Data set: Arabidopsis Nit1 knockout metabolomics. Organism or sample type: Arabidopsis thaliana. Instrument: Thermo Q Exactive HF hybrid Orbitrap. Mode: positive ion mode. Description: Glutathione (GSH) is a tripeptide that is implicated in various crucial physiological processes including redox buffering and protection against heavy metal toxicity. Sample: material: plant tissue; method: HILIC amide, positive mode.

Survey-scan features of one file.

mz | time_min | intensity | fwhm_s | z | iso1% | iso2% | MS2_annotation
216.1419 | 1.06 | 1.2e7 | 2 | 1 | 11 | 15 |
202.1262 | 1.08 | 1.8e9 | 3 | 1 | 11 | 5 |
138.1279 | 1.08 | 1.4e7 | 2 | 1 | 8 | - | C9H16N+
224.1082 | 1.08 | 7.8e6 | 3 | 1 | 10 | - |
247.1841 | 1.08 | 7.6e6 | 3 | 1 | 15 | 4 | C12H27N2OS+
240.0821 | 1.08 | 6.6e6 | 3 | - | - | - |
192.0513 | 1.10 | 6.5e6 | 2 | - | - | - |
341.2804 | 1.10 | 2.9e7 | 2 | 1 | 20 | - | CUDA (internal standard), C19H36N2O3 [M+H]+
205.0974 | 1.10 | 2.1e7 | 2 | 1 | 12 | - |
542.3179 | 1.10 | 5.5e6 | 2 | 1 | 27 | - | C24H48NO12+
188.1106 | 1.11 | 4.8e8 | 2 | 1 | 9 | 4 |
178.0357 | 1.11 | 1.7e8 | 2 | 1 | 6 | 10 | sulforaphane, C6H11NOS2 [M+H]+
114.0374 | 1.11 | 4.0e7 | 2 | 1 | 5 | 4 |
191.1102 | 1.13 | 4.3e7 | 2 | 1 | 10 | 5 | C9H19O2S+
80.0496 | 1.14 | 5.5e6 | 2 | 1 | 5 | - |
131.0527 | 1.15 | 1.3e8 | 2 | 1 | 7 | 4 | C6H11OS+
174.0950 | 1.15 | 1.1e8 | 2 | 1 | 9 | 4 | C8H16NOS+
103.0578 | 1.15 | 4.8e7 | 2 | 1 | 5 | 4 | C5H11S+
148.0792 | 1.15 | 1.8e7 | 2 | 1 | 6 | 4 |
100.0758 | 1.15 | 1.5e7 | 6 | - | - | - |
204.1445 | 1.16 | 9.6e6 | 2 | 1 | 6 | - |
121.0861 | 1.16 | 9.5e6 | 1 | - | - | - |
307.0971 | 1.16 | 6.0e6 | 2 | 1 | 11 | 15 |
160.0792 | 1.19 | 9.9e8 | 2 | 1 | 7 | 4 | C7H14NOS+
205.1372 | 1.19 | 6.6e6 | 2 | 1 | 10 | - | C9H21N2OS+
161.0789 | 1.19 | 5.4e6 | 2 | - | - | - |
179.0738 | 1.20 | 2.0e7 | 2 | 1 | 7 | - | C7H15O3S+
147.0474 | 1.20 | 6.6e6 | 2 | - | - | - |
334.1553 | 1.21 | 5.2e6 | 2 | 1 | 14 | - | C20H20N3O2+
163.0900 | 1.22 | 5.1e7 | 2 | 1 | 6 | 4 |
101.0421 | 1.22 | 3.7e7 | 2 | 1 | 5 | - |
87.0264 | 1.22 | 3.0e7 | 2 | 1 | 4 | - | C4H7S+
221.0924 | 1.22 | 1.7e7 | 3 | 1 | 12 | - |
146.0635 | 1.23 | 2.8e9 | 3 | 1 | 6 | 5 | C6H12NOS+
129.0370 | 1.23 | 7.7e7 | 3 | 1 | 6 | 4 | C6H9OS+
98.0602 | 1.23 | 6.0e7 | 3 | 1 | 6 | - | C5H8NO+
147.0631 | 1.23 | 1.8e7 | 3 | - | - | - |
291.1199 | 1.23 | 1.5e7 | 2 | 1 | 12 | 9 | C12H23N2O2S2+
168.0456 | 1.23 | 1.2e7 | 2 | 1 | 7 | 3 |
184.0196 | 1.23 | 7.5e6 | 2 | - | - | - |
87.0265 | 1.23 | 2.8e7 | 2 | 1 | 4 | 5 | C4H7S+
191.1215 | 1.23 | 5.9e6 | 4 | - | - | - | C8H19N2OS+
147.0605 | 1.23 | 5.9e6 | 3 | - | - | - |
100.0758 | 1.24 | 4.1e7 | 3 | 1 | 4 | - |
132.0479 | 1.25 | 2.6e7 | 3 | 1 | 5 | 4 | C5H10NOS+
130.0653 | 1.25 | 7.3e6 | 1 | - | - | - |
175.0868 | 1.26 | 5.7e7 | 2 | 1 | 10 | - | C10H11N2O+
98.0603 | 1.26 | 9.9e6 | 3 | - | - | - | C5H8NO+
205.0975 | 1.27 | 1.3e8 | 2 | 1 | 12 | - | C11H13N2O2+
160.0759 | 1.27 | 2.9e7 | 2 | 1 | 10 | - | C10H10NO+
792.5627 | 1.27 | 6.6e6 | 2 | 1 | 54 | 17 |
400.1244 | 1.28 | 2.2e7 | 2 | 1 | 18 | 4 | C17H22NO10+
529.1824 | 1.28 | 8.7e6 | 3 | 1 | 30 | 6 |
244.1911 | 1.28 | 1.1e8 | 2 | 1 | 14 | 1 | C13H26NO3+
226.1804 | 1.28 | 6.2e7 | 2 | 1 | 14 | - |
764.5317 | 1.29 | 2.7e7 | 2 | 1 | 48 | 14 |
117.1024 | 1.30 | 6.6e6 | 2 | 1 | 7 | - |
336.1084 | 1.30 | 5.8e6 | 2 | 1 | 16 | - | C16H18NO7+
114.0915 | 1.31 | 1.2e8 | 2 | 1 | 6 | - |
236.1141 | 1.31 | 7.2e6 | 2 | 1 | 9 | 8 | C10H22NOS2+
230.1754 | 1.33 | 1.6e7 | 2 | 1 | 12 | - | C12H24NO3+
212.1648 | 1.33 | 1.2e7 | 2 | 1 | 12 | - |
400.1243 | 1.34 | 1.5e8 | 2 | 1 | 19 | 3 | C17H22NO10+
237.0695 | 1.34 | 1.5e7 | 2 | 1 | 11 | 5 | C11H13N2O2S+
421.0536 | 1.34 | 7.0e6 | 2 | 1 | 17 | - |
207.0590 | 1.34 | 8.1e6 | 2 | 1 | 9 | - | C10H11N2OS+
198.1492 | 1.35 | 6.8e6 | 1 | - | - | - |
216.1598 | 1.35 | 6.0e6 | 1 | - | - | - |
465.1663 | 1.36 | 1.3e7 | 2 | 1 | 26 | - |
435.1557 | 1.36 | 1.2e7 | 2 | - | - | - |
170.1178 | 1.37 | 3.3e7 | 2 | 1 | 10 | - | C9H16NO2+
188.1284 | 1.37 | 1.6e7 | 2 | 1 | 10 | - | C9H18NO3+
162.0407 | 1.37 | 1.5e7 | 1 | - | - | - | C6H12NS2+
348.1196 | 1.37 | 9.3e6 | 2 | 1 | 17 | 3 |
323.1241 | 1.37 | 3.2e8 | 2 | 1 | 16 | 2 | C15H19N2O6+
306.0975 | 1.37 | 1.7e8 | 2 | 1 | 17 | 2 | C15H16NO6+
130.0653 | 1.37 | 6.4e7 | 1 | - | - | - | C9H8N+
350.1504 | 1.37 | 7.1e6 | 2 | 1 | 37 | - |
344.0536 | 1.37 | 5.3e6 | 2 | 1 | 19 | - |
335.1605 | 1.37 | 5.2e6 | 1 | - | - | - |
336.1081 | 1.38 | 1.3e8 | 2 | 1 | 17 | 3 | C16H18NO7+
353.1348 | 1.38 | 8.4e7 | 2 | 1 | 16 | 3 | C16H21N2O7+
160.0759 | 1.38 | 2.1e7 | 2 | 1 | 11 | - | C10H10NO+
380.1102 | 1.38 | 1.0e7 | 2 | 1 | 23 | - |
374.0642 | 1.39 | 9.6e6 | 2 | 1 | 16 | - |
102.1279 | 1.39 | 5.2e6 | 21 | - | - | - | C6H16N+
146.0636 | 1.40 | 1.2e7 | 3 | - | - | - | C6H12NOS+
350.0997 | 1.40 | 1.4e7 | 2 | 1 | 18 | 9 |
195.1230 | 1.41 | 4.7e7 | 2 | 1 | 9 | 1 |
610.2139 | 1.41 | 7.4e6 | 3 | 1 | 29 | 7 | C28H36NO14+
212.1496 | 1.41 | 5.8e6 | 2 | 1 | 9 | - |
575.1768 | 1.42 | 2.9e7 | 3 | 1 | 31 | 7 | C28H31O13+
239.1492 | 1.42 | 1.2e7 | 2 | 1 | 11 | 1 | C10H23O6+
664.2208 | 1.42 | 9.9e6 | 2 | 1 | 30 | 66 |
256.1758 | 1.42 | 8.3e6 | 2 | 1 | 11 | 1 | C10H22O6 [M+NH4]+
662.2238 | 1.42 | 6.3e6 | 2 | 1 | 29 | - |
628.2439 | 1.43 | 1.0e7 | 2 | 1 | 30 | 46 |
626.2469 | 1.43 | 7.7e6 | 2 | 1 | 28 | - |
300.2021 | 1.44 | 6.4e6 | 3 | 1 | 14 | 2 | C12H26O7 [M+NH4]+
369.1185 | 1.44 | 1.9e7 | 4 | 1 | 18 | 6 | C17H21O9+
146.0635 | 1.44 | 1.2e7 | 15 | - | - | - | C6H12NOS+
328.3214 | 1.44 | 1.1e7 | 2 | 1 | 20 | 2 |
89.0711 | 1.47 | 1.0e7 | 3 | 1 | 3 | - |
79.0213 | 1.47 | 8.9e6 | 2 | - | - | - |
151.0967 | 1.47 | 3.8e7 | 2 | 1 | 7 | 1 |
168.1232 | 1.47 | 1.6e7 | 2 | 1 | 6 | - |
463.1593 | 1.47 | 5.7e6 | 3 | 1 | 23 | 3 | C22H24N4NaO6+
221.0923 | 1.49 | 2.0e8 | 4 | 1 | 12 | 1 | C11H13N2O3+
176.0708 | 1.49 | 2.3e7 | 4 | 1 | 10 | - |
344.3084 | 1.49 | 1.9e7 | 3 | 1 | 20 | 31 |
204.0658 | 1.49 | 7.4e6 | 4 | 1 | 13 | - | C11H10NO3+
259.0483 | 1.50 | 1.1e7 | 4 | 1 | 11 | 7 |
243.0743 | 1.50 | 7.2e6 | 5 | 1 | 12 | - |
300.2901 | 1.50 | 3.5e7 | 3 | 1 | 19 | 2 |
146.0603 | 1.50 | 2.6e7 | 2 | 1 | 11 | - | C9H8NO+
191.0817 | 1.51 | 1.6e8 | 4 | 1 | 11 | - | C10H11N2O2+
174.0552 | 1.51 | 8.1e6 | 4 | 1 | 10 | - | C10H8NO2+
326.3422 | 1.52 | 2.2e7 | 2 | 1 | 22 | 2 |
229.0377 | 1.52 | 6.5e6 | 3 | 1 | 11 | 7 |
213.0638 | 1.53 | 7.0e6 | 4 | 1 | 11 | - |
116.0530 | 1.54 | 1.2e7 | 2 | 1 | 5 | 5 | C5H10NS+
180.0514 | 1.54 | 9.7e6 | 2 | 1 | 6 | 9 | C6H14NOS2+
123.0554 | 1.55 | 3.6e7 | 2 | 1 | 5 | - |
220.1368 | 1.59 | 1.0e8 | 4 | 1 | 10 | 4 | C10H22NO2S+
203.1103 | 1.59 | 6.9e6 | 3 | 1 | 10 | 4 |
272.2587 | 1.60 | 1.3e8 | 3 | 1 | 17 | 2 | C16H34NO2+
284.2952 | 1.60 | 1.0e7 | 3 | 1 | 19 | - | C18H38NO+
286.3108 | 1.62 | 3.6e7 | 3 | 1 | 19 | 2 |
270.3159 | 1.64 | 4.2e7 | 2 | 1 | 20 | 2 | C18H40N+
323.1242 | 1.65 | 7.5e6 | 4 | 1 | 15 | 2 | C15H19N2O6+
398.1386 | 1.65 | 7.1e6 | 5 | 1 | 21 | 4 | C17H24N3O6S+
145.0762 | 1.65 | 5.8e6 | 3 | 1 | 7 | - |
256.2638 | 1.66 | 4.9e7 | 2 | 1 | 17 | 2 | C16H34NO+
144.9823 | 1.67 | 4.5e7 | 2 | 1 | 6 | 45 |
372.2439 | 1.69 | 1.3e7 | 3 | 1 | 27 | 4 |
139.0504 | 1.70 | 1.1e7 | 5 | 1 | 7 | - |
121.0398 | 1.70 | 5.9e6 | 5 | 1 | 6 | - | C6H5N2O+
186.2218 | 1.71 | 1.3e8 | 3 | 1 | 13 | 1 | C12H28N+
242.2845 | 1.71 | 8.0e6 | 3 | 1 | 16 | 1 | C16H36N+
244.2274 | 1.72 | 4.3e7 | 2 | 1 | 15 | 1 | C14H30NO2+
228.2326 | 1.75 | 1.8e7 | 3 | 1 | 14 | 1 | C14H30NO+
191.0818 | 1.76 | 8.1e6 | 4 | 1 | 10 | - | C10H11N2O2+
322.0926 | 1.77 | 9.8e6 | 5 | 1 | 16 | 3 | C15H16NO7+
221.0924 | 1.77 | 9.4e6 | 4 | 1 | 11 | 1 | C11H13N2O3+
214.2531 | 1.78 | 8.0e6 | 2 | 1 | 14 | 1 |
230.2482 | 1.79 | 6.0e6 | 3 | 1 | 15 | - |
358.2284 | 1.82 | 8.6e6 | 3 | 1 | 26 | 3 |
256.3002 | 1.85 | 1.9e7 | 3 | 1 | 16 | 2 | C17H38N+
206.1213 | 1.85 | 1.7e7 | 3 | 1 | 9 | 4 | C9H20NO2S+
490.9812 | 1.87 | 2.3e7 | 3 | 1 | 15 | 65 |
488.9842 | 1.87 | 1.5e7 | 3 | 1 | 15 | - |
324.2440 | 1.90 | 6.8e6 | 4 | 1 | 23 | 2 |
100.0758 | 1.93 | 9.3e6 | 17 | - | - | - |
344.1203 | 1.97 | 8.5e6 | 5 | 1 | 13 | 8 |
144.9824 | 2.01 | 8.1e6 | 9 | - | - | - |
436.1818 | 2.06 | 1.2e8 | 5 | 1 | 20 | 4 |
239.0916 | 2.06 | 1.4e7 | 4 | 1 | 13 | 1 | C12H15O5+
441.1371 | 2.06 | 7.2e6 | 5 | 1 | 21 | 4 |
144.9823 | 2.08 | 1.0e7 | 4 | - | - | - |
144.9823 | 2.10 | 1.3e7 | 6 | - | - | - |
191.1433 | 2.12 | 1.1e7 | 6 | 1 | 12 | - | C13H19O+
192.0657 | 2.16 | 7.3e6 | 6 | 1 | 11 | - |
302.1602 | 2.20 | 2.5e7 | 5 | 1 | 15 | 2 | Phenylethyl 2-Glucoside, C14H20O6 [M+NH4]+
207.1383 | 2.20 | 3.4e7 | 5 | 1 | 13 | 1 | C13H19O2+
404.2285 | 2.20 | 2.6e7 | 5 | 1 | 20 | 3 | C19H34NO8+
225.1488 | 2.20 | 1.5e7 | 5 | 1 | 13 | - | C13H21O3+
237.1125 | 2.20 | 1.1e7 | 5 | 1 | 13 | - | C13H17O4+
302.1240 | 2.20 | 8.4e6 | 4 | 1 | 13 | 2 |
322.0926 | 2.20 | 6.8e6 | 4 | 1 | 15 | - | C15H16NO7+
130.1592 | 2.21 | 1.5e8 | 2 | 1 | 9 | - |
298.0973 | 2.21 | 6.8e7 | 4 | 1 | 10 | 5 | 5'-methylthioadenosine, C11H15N5O3S [M+H]+
209.1539 | 2.21 | 5.7e6 | 12 | - | - | - | C13H21O2+
144.9824 | 2.23 | 2.8e7 | 5 | 1 | 4 | 43 |
102.1279 | 2.23 | 5.3e6 | 12 | - | - | - | C6H16N+
100.0759 | 2.24 | 8.4e6 | 17 | - | - | - |
102.0551 | 2.25 | 6.7e6 | 4 | - | - | - |
371.2070 | 2.25 | 6.1e6 | 5 | - | - | - |
344.1203 | 2.33 | 1.6e7 | 4 | 1 | 13 | 8 |
131.0527 | 2.33 | 9.3e6 | 3 | 1 | 6 | 4 | C6H11OS+
369.1187 | 2.36 | 2.1e7 | 8 | 1 | 27 | - |
398.1388 | 2.36 | 1.8e7 | 6 | 1 | 19 | 3 | C17H24N3O6S+
352.1510 | 2.36 | 1.3e7 | 4 | 1 | 15 | 3 | C16H22N3O6+
170.1178 | 2.36 | 7.4e6 | 41 | 1 | 10 | - | C9H16NO2+
130.1592 | 2.36 | 7.3e6 | 8 | - | - | - |
219.0591 | 2.36 | 5.6e6 | 4 | 1 | 10 | 5 | C11H11N2OS+
431.3930 | 2.37 | 7.0e6 | 5 | 1 | 27 | 4 |
116.1436 | 2.38 | 5.8e6 | 3 | 1 | 9 | - |
169.1899 | 2.39 | 3.1e7 | 3 | 1 | 7 | - |
368.1281 | 2.40 | 4.6e7 | 6 | 1 | 16 | 2 | C16H22N3O5S+
371.1276 | 2.40 | 2.7e7 | 6 | 1 | 17 | 4 | C16H23N2O6S+
230.2482 | 2.40 | 1.6e7 | 2 | 1 | 18 | - |
401.1383 | 2.40 | 1.4e7 | 5 | 1 | 19 | 4 |
189.0484 | 2.40 | 1.3e7 | 6 | 1 | 11 | - | C10H9N2S+
351.1014 | 2.40 | 6.6e6 | 6 | 1 | 20 | 4 | C16H19N2O5S+
437.1853 | 2.43 | 6.3e6 | 6 | 1 | 19 | - |
436.1819 | 2.45 | 3.4e7 | 6 | - | - | - |
144.9823 | 2.45 | 8.1e6 | 4 | - | - | - |
403.3615 | 2.45 | 8.0e6 | 4 | 1 | 24 | 3 |
150.1428 | 2.48 | 2.3e8 | 2 | 1 | 8 | - |
91.0693 | 2.48 | 1.1e7 | 2 | 1 | 5 | - |
144.0844 | 2.50 | 1.5e7 | 2 | 1 | 8 | 4 | C7H14NS+
165.0582 | 2.51 | 3.8e7 | 4 | 1 | 6 | 4 |
147.0476 | 2.51 | 3.7e7 | 4 | 1 | 7 | 4 |
298.0973 | 2.51 | 1.3e7 | 5 | 1 | 11 | 4 | 5'-methylthioadenosine, C11H15N5O3S [M+H]+
119.0527 | 2.51 | 5.9e6 | 4 | 1 | 5 | 5 |
302.1603 | 2.53 | 9.9e6 | 6 | 1 | 15 | 2 | Phenylethyl 2-Glucoside, C14H20O6 [M+NH4]+
375.3302 | 2.53 | 8.0e6 | 3 | 1 | 24 | 3 |
324.0939 | 2.54 | 2.2e7 | 5 | 1 | 14 | 8 | C12H22NO5S2+
400.1067 | 2.55 | 8.0e6 | 6 | 1 | 19 | 4 | C17H22NO8S+
207.1383 | 2.56 | 1.2e7 | 6 | 1 | 16 | - | C13H19O2+
404.2285 | 2.56 | 9.2e6 | 5 | 1 | 20 | - | C19H34NO8+
298.1865 | 2.56 | 6.3e6 | 5 | 1 | 13 | - |
100.0759 | 2.57 | 7.4e6 | 7 | - | - | - |
102.1277 | 2.58 | 3.8e8 | 1 | 1 | 0 | - | C6H16N+
225.1488 | 2.58 | 5.6e6 | 6 | 1 | 14 | - | C13H21O3+
102.1277 | 2.60 | 8.4e8 | 2 | 1 | 0 | - | C6H16N+
266.2442 | 2.60 | 2.2e7 | 2 | 1 | 11 | - |
103.1310 | 2.60 | 5.8e7 | 2 | 1 | 3 | - |
61.0399 | 2.61 | 5.4e6 | 2 | - | - | - |
370.0960 | 2.63 | 1.1e7 | 6 | 1 | 18 | 5 | C16H20NO7S+
100.0759 | 2.64 | 7.6e6 | 4 | - | - | - |
61.0400 | 2.64 | 7.4e6 | 2 | - | - | - |
343.1328 | 2.66 | 1.2e7 | 6 | 1 | 17 | 3 |
130.0653 | 2.66 | 6.6e6 | 5 | 1 | 7 | - |
104.0455 | 2.68 | 2.7e7 | 10 | 1 | 2 | - |
178.0899 | 2.69 | 6.2e6 | 12 | - | - | - | C7H16NO2S+
247.1081 | 2.70 | 5.6e6 | 8 | 1 | 13 | - | N-Acetyltryptophan, C13H14N2O3 [M+H]+
100.0759 | 2.72 | 7.6e6 | 14 | - | - | - |
88.1122 | 2.79 | 2.6e7 | 3 | 1 | 6 | - |
371.1277 | 2.84 | 8.2e6 | 6 | 1 | 17 | 4 | C16H23N2O6S+
97.0762 | 2.86 | 3.7e7 | 2 | 1 | 5 | - | C5H9N2+
368.1281 | 2.89 | 1.3e7 | 5 | 1 | 16 | 1 | C16H22N3O5S+
291.2362 | 2.89 | 1.2e7 | 2 | 1 | 16 | - |
324.0938 | 2.89 | 1.1e7 | 6 | 1 | 13 | 8 | C12H22NO5S2+
100.0758 | 2.92 | 7.2e6 | 4 | - | - | - |
74.0965 | 2.93 | 3.1e7 | 2 | 1 | 4 | - |
130.0864 | 2.97 | 9.6e6 | 2 | 1 | 6 | - |
225.0760 | 2.98 | 5.4e8 | 6 | 1 | 12 | 1 |
387.1290 | 2.98 | 1.4e7 | 6 | 1 | 20 | 4 |
207.0654 | 2.99 | 2.5e8 | 6 | 1 | 12 | 1 | C11H11O4+
404.1557 | 2.99 | 7.8e7 | 6 | 1 | 18 | 3 |
425.0849 | 2.99 | 1.2e7 | 6 | 1 | 19 | 6 |
175.0392 | 2.99 | 7.8e6 | 5 | 1 | 12 | - | C10H7O3+
386.1212 | 2.99 | 6.8e6 | 6 | - | - | - |
409.1110 | 2.99 | 5.6e6 | 6 | 1 | 19 | 3 | C17H22NaO10+
538.2290 | 2.99 | 7.3e6 | 9 | 1 | 32 | 8 |
147.0952 | 3.02 | 1.5e7 | 3 | 1 | 6 | 3 |
145.0796 | 3.03 | 5.3e6 | 3 | - | - | - |
207.1382 | 3.07 | 5.1e7 | 3 | 1 | 14 | 1 |
160.0759 | 3.07 | 4.6e7 | 2 | 1 | 10 | - | C10H10NO+
387.2018 | 3.07 | 7.6e6 | 3 | 1 | 21 | - |
404.2284 | 3.07 | 5.6e6 | 3 | 1 | 19 | - | C19H34NO8+
104.1070 | 3.09 | 9.1e8 | 1 | 1 | 0 | - | C5H14NO [M]+
113.1636 | 3.10 | 1.2e8 | 3 | 1 | 4 | - |
104.1070 | 3.11 | 1.7e9 | 3 | 1 | 0 | - | C5H14NO [M]+
105.1103 | 3.11 | 9.4e7 | 3 | 1 | 2 | - |
342.1045 | 3.14 | 1.8e7 | 5 | 1 | 13 | 8 | C12H24NO6S2+
103.0578 | 3.18 | 1.5e7 | 2 | 1 | 6 | 5 |
147.0475 | 3.20 | 9.6e7 | 6 | 1 | 6 | 4 |
100.0758 | 3.20 | 2.8e7 | 8 | - | - | - |
119.0527 | 3.20 | 1.5e7 | 3 | 1 | 6 | 4 | C5H11OS+
166.0699 | 3.20 | 5.9e6 | 6 | 1 | 5 | - |
164.0741 | 3.22 | 1.3e8 | 6 | 1 | 7 | - |
119.0527 | 3.22 | 1.6e7 | 3 | - | - | - | C5H11OS+
286.2745 | 3.22 | 1.1e7 | 3 | 1 | 19 | - |
164.0741 | 3.27 | 4.8e7 | 2 | - | - | - |
220.1183 | 3.31 | 1.8e8 | 4 | 1 | 10 | 1 | pantothenic acid, C9H17NO5 [M+H]+
369.1185 | 3.31 | 6.9e6 | 5 | 1 | 18 | - | C17H21O9+
104.1071 | 3.33 | 5.5e6 | 4 | - | - | - | C5H14NO [M]+
404.1557 | 3.34 | 3.4e7 | 9 | 1 | 18 | - |
150.0586 | 3.38 | 8.9e6 | 7 | 1 | 5 | 5 | C5H12NO2S+
225.0760 | 3.39 | 3.2e8 | 9 | 1 | 12 | 1 |
207.0655 | 3.39 | 1.5e8 | 9 | 1 | 12 | 1 |
425.0850 | 3.39 | 8.1e6 | 10 | 1 | 18 | - |
387.1290 | 3.39 | 7.3e6 | 9 | 1 | 17 | 4 |
133.0319 | 3.39 | 6.7e6 | 3 | 1 | 4 | 5 |
386.1213 | 3.39 | 6.5e6 | 11 | - | - | - |
207.1382 | 3.43 | 4.5e7 | 7 | 1 | 14 | 1 |
387.2019 | 3.43 | 7.0e6 | 7 | 1 | 22 | 4 |
139.0504 | 3.45 | 1.1e7 | 5 | 1 | 7 | - |
342.1046 | 3.46 | 1.7e7 | 7 | 1 | 13 | 8 | C12H24NO6S2+
130.0501 | 3.55 | 1.4e7 | 29 | - | - | - |
138.0552 | 3.59 | 1.1e7 | 6 | - | - | - |
156.1134 | 3.59 | 6.0e6 | 6 | - | - | - | C7H14N3O+
307.0851 | 3.60 | 1.2e7 | 2 | 1 | 13 | - | C12H19O7S+
211.1333 | 3.60 | 5.5e6 | 1 | - | - | - |
571.4730 | 3.60 | 7.6e6 | 2 | 1 | 39 | - | C37H63O4+
760.5134 | 3.60 | 6.1e6 | 2 | 1 | 46 | - |
780.5545 | 3.61 | 6.6e6 | 10 | 1 | 48 | - | PC 36:5, C44H78NO8P [M+H]+
124.0395 | 3.88 | 6.2e6 | 6 | 1 | 7 | - |
100.0759 | 3.88 | 1.0e7 | 31 | - | - | - |
343.0886 | 4.01 | 1.2e7 | 12 | 1 | 12 | 8 |
170.1178 | 4.14 | 5.9e6 | 16 | 1 | 9 | - | C9H16NO2+
314.1813 | 4.15 | 5.3e6 | 10 | 1 | 12 | 2 | C12H28NO8+
289.0558 | 4.19 | 1.3e7 | 10 | 1 | 14 | - | C11H13O9+
210.0612 | 4.27 | 5.7e6 | 2 | 1 | 7 | - |
780.5543 | 4.31 | 5.6e6 | 4 | 1 | 53 | - | C44H78NO8P [M+H]+
100.0759 | 4.35 | 9.1e6 | 20 | - | - | - |
136.0620 | 4.39 | 8.5e6 | 2 | - | - | - | C5H6N5+
136.0620 | 4.43 | 1.5e7 | 2 | 1 | 6 | - | C5H6N5+
136.0620 | 4.46 | 1.7e7 | 3 | 1 | 5 | - | C5H6N5+
399.1513 | 4.46 | 5.8e6 | 4 | 1 | 18 | 8 |
162.0763 | 4.50 | 8.9e6 | 4 | 1 | 7 | 1 | C6H12NO4+
124.0395 | 4.66 | 1.3e7 | 2 | 1 | 8 | - |
104.1072 | 4.69 | 2.1e7 | 3 | - | - | - | C5H14NO [M]+
286.0926 | 4.69 | 1.1e7 | 4 | 1 | 13 | 2 | C12H16NO7+
117.0851 | 4.70 | 4.7e8 | 2 | - | - | - |
233.1631 | 4.72 | 7.3e7 | 3 | 1 | 7 | 1 |
124.0395 | 4.72 | 6.1e6 | 3 | - | - | - |
118.0821 | 4.72 | 5.8e6 | 4 | - | - | - |
118.0883 | 4.72 | 2.0e7 | 4 | 1 | 2 | - |
113.1636 | 4.73 | 9.5e6 | 2 | - | - | - |
100.0758 | 4.75 | 9.1e6 | 4 | - | - | - |
118.0885 | 4.76 | 1.0e7 | 2 | - | - | - |
104.1070 | 4.77 | 4.1e8 | 3 | 1 | 0 | - | C5H14NO [M]+
268.1044 | 4.78 | 6.1e7 | 4 | 1 | 10 | 1 | C10H13N5O4 [M+H]+
113.1636 | 4.78 | 2.1e7 | 5 | 1 | 5 | - |
398.1672 | 4.79 | 2.3e7 | 4 | 1 | 17 | 9 |
504.2810 | 4.79 | 5.4e6 | 4 | 1 | 27 | 6 | C24H42NO10+
104.1070 | 4.80 | 4.8e8 | 3 | 1 | 0 | - | C5H14NO [M]+
236.1141 | 4.80 | 3.2e7 | 5 | 1 | 10 | 8 | C10H22NOS2+
105.1104 | 4.80 | 2.6e7 | 8 | 1 | 2 | - |
343.2961 | 4.80 | 7.9e6 | 4 | 1 | 19 | 1 | C19H39N2O3+
352.1607 | 4.84 | 8.1e6 | 6 | - | - | - | C14H26NO9+
387.1226 | 4.84 | 8.2e6 | 4 | 1 | 18 | 5 | C16H23N2O7S+
343.2960 | 4.92 | 6.6e6 | 2 | 1 | 19 | - | C19H39N2O3+
141.0660 | 4.94 | 1.3e7 | 5 | 1 | 6 | - |
579.1715 | 4.96 | 2.2e7 | 5 | 1 | 27 | - | Kaempferitrin, C27H30O14 [M+H]+
100.0759 | 4.97 | 8.8e6 | 72 | - | - | - |
433.1134 | 4.97 | 6.1e6 | 7 | 1 | 23 | 5 |
102.1279 | 4.98 | 8.0e6 | 19 | - | - | - | C6H16N+
113.1636 | 4.99 | 2.5e7 | 4 | 1 | 4 | - |
104.1070 | 5.01 | 4.3e8 | 3 | 1 | 5 | - | C5H14NO [M]+
236.1140 | 5.02 | 4.1e7 | 3 | 1 | 10 | 8 | C10H22NOS2+
398.1671 | 5.02 | 3.0e7 | 3 | 1 | 19 | 8 |
222.0984 | 5.02 | 8.1e6 | 4 | 1 | 9 | 8 |
384.1514 | 5.02 | 5.5e6 | 4 | 1 | 15 | 10 |
158.0813 | 5.05 | 1.8e7 | 2 | - | - | - |
342.1165 | 5.08 | 1.1e7 | 5 | 1 | 14 | 3 | C13H21NNaO8+
193.1260 | 5.08 | 2.3e7 | 6 | 1 | 8 | 5 | C9H21O2S+
355.1790 | 5.08 | 1.1e7 | 6 | 1 | 17 | 4 |
358.0904 | 5.09 | 1.7e7 | 5 | 1 | 15 | 7 |
158.0814 | 5.10 | 8.3e7 | 5 | 1 | 8 | 1 |
337.1610 | 5.10 | 3.0e7 | 5 | 1 | 16 | 3 | C13H25N2O8+
579.1716 | 5.10 | 2.7e7 | 4 | 1 | 28 | 7 | Kaempferitrin, C27H30O14 [M+H]+
320.1344 | 5.10 | 1.4e7 | 5 | 1 | 13 | 2 | C13H22NO8+
365.1923 | 5.10 | 9.3e6 | 5 | 1 | 16 | 3 | C15H29N2O8+
466.2191 | 5.10 | 7.5e6 | 3 | 1 | 23 | 4 |
433.1135 | 5.10 | 6.7e6 | 4 | 1 | 22 | 4 |
364.1719 | 5.10 | 5.4e6 | 5 | 1 | 14 | 2 |
222.0984 | 5.15 | 2.0e7 | 2 | 1 | 9 | 8 |
384.1516 | 5.15 | 1.5e7 | 2 | 1 | 16 | 9 | C15H30NO6S2+
160.0759 | 5.15 | 7.8e6 | 2 | - | - | - | C10H10NO+
423.1802 | 5.18 | 6.3e6 | 3 | 1 | 18 | 3 | C17H31N2O8S+
162.0551 | 5.23 | 6.1e6 | 5 | - | - | - |
160.0759 | 5.25 | 4.0e7 | 6 | 1 | 11 | - | C10H10NO+
253.1285 | 5.25 | 7.4e6 | 4 | 1 | 10 | 2 | C10H21O7+
270.1551 | 5.25 | 7.0e6 | 4 | 1 | 10 | 1 | C10H24NO7+
399.1227 | 5.27 | 6.8e7 | 4 | 1 | 19 | 3 |
237.0696 | 5.27 | 3.8e7 | 4 | 1 | 12 | 4 | C11H13N2O2S+
130.0653 | 5.27 | 1.9e7 | 4 | 1 | 9 | - |
496.1062 | 5.27 | 5.4e6 | 4 | 1 | 20 | 7 |
206.0512 | 5.27 | 5.2e6 | 4 | 1 | 11 | 4 |
162.0949 | 5.30 | 7.6e6 | 2 | 1 | 8 | 3 | C7H16NOS+
85.1323 | 5.33 | 6.3e7 | 3 | 1 | 2 | - |
510.3562 | 5.34 | 4.0e7 | 2 | 1 | 28 | 5 |
346.1502 | 5.34 | 6.0e6 | 4 | 1 | 16 | 3 | C15H24NO8+
169.2573 | 5.34 | 5.6e6 | 3 | 1 | 4 | - |
85.1323 | 5.37 | 3.2e7 | 2 | - | - | - |
138.0915 | 5.44 | 1.0e7 | 1 | - | - | - | C8H12NO+
145.0796 | 5.45 | 3.1e7 | 51 | - | - | - |
121.0650 | 5.46 | 6.3e7 | 4 | 1 | 0 | - | C8H9O+
138.0915 | 5.46 | 2.5e7 | 4 | 1 | 9 | - | C8H12NO+
122.0683 | 5.46 | 5.5e6 | 4 | 1 | 4 | - |
478.1715 | 5.47 | 3.5e7 | 4 | 1 | 26 | 6 |
90.0915 | 5.48 | 1.5e7 | 3 | 1 | 4 | - |
182.0637 | 5.50 | 9.4e6 | 3 | 1 | 10 | 4 | C9H12NOS+
344.1167 | 5.50 | 5.8e6 | 3 | 1 | 17 | - |
356.1203 | 5.51 | 2.1e7 | 3 | 1 | 14 | - |
194.0671 | 5.51 | 2.0e7 | 3 | 1 | 6 | 11 |
282.1551 | 5.52 | 1.3e7 | 4 | 1 | 13 | 2 |
358.1137 | 5.53 | 3.1e8 | 6 | 1 | 17 | 3 |
207.0655 | 5.53 | 1.2e8 | 6 | 1 | 11 | 1 |
341.0873 | 5.53 | 1.2e7 | 6 | 1 | 14 | 3 | Sinapoyl malate, C15H16O9 [M+H]+
386.1450 | 5.53 | 1.1e7 | 9 | 1 | 17 | 3 |
698.1939 | 5.53 | 6.6e6 | 6 | 1 | 35 | 8 | C30H36NO18+
399.1403 | 5.54 | 6.6e6 | 6 | 1 | 16 | - | C17H23N2O9+
127.1232 | 5.55 | 1.3e7 | 5 | 1 | 8 | - | C7H15N2+
379.0432 | 5.55 | 3.5e7 | 6 | 1 | 16 | 6 |
363.0691 | 5.55 | 1.2e7 | 6 | 1 | 18 | 3 | C15H16NaO9+
88.0759 | 5.56 | 1.2e7 | 3 | 1 | 5 | - |
277.1664 | 5.62 | 8.3e7 | 4 | 1 | 15 | 1 | C14H21N4O2+
282.1551 | 5.62 | 1.8e7 | 3 | 1 | 13 | 2 |
214.0899 | 5.63 | 1.2e8 | 47 | 1 | 11 | 4 |
231.1166 | 5.63 | 1.0e7 | 19 | - | - | - |
158.0272 | 5.63 | 5.3e6 | 6 | 1 | 6 | 4 |
156.1134 | 5.65 | 5.9e6 | 7 | 1 | 9 | - | C7H14N3O+
112.0507 | 5.68 | 1.0e7 | 3 | 1 | 4 | - |
220.1196 | 5.69 | 6.8e6 | 3 | 1 | 10 | - |
74.0602 | 5.72 | 6.8e6 | 3 | 1 | 4 | - |
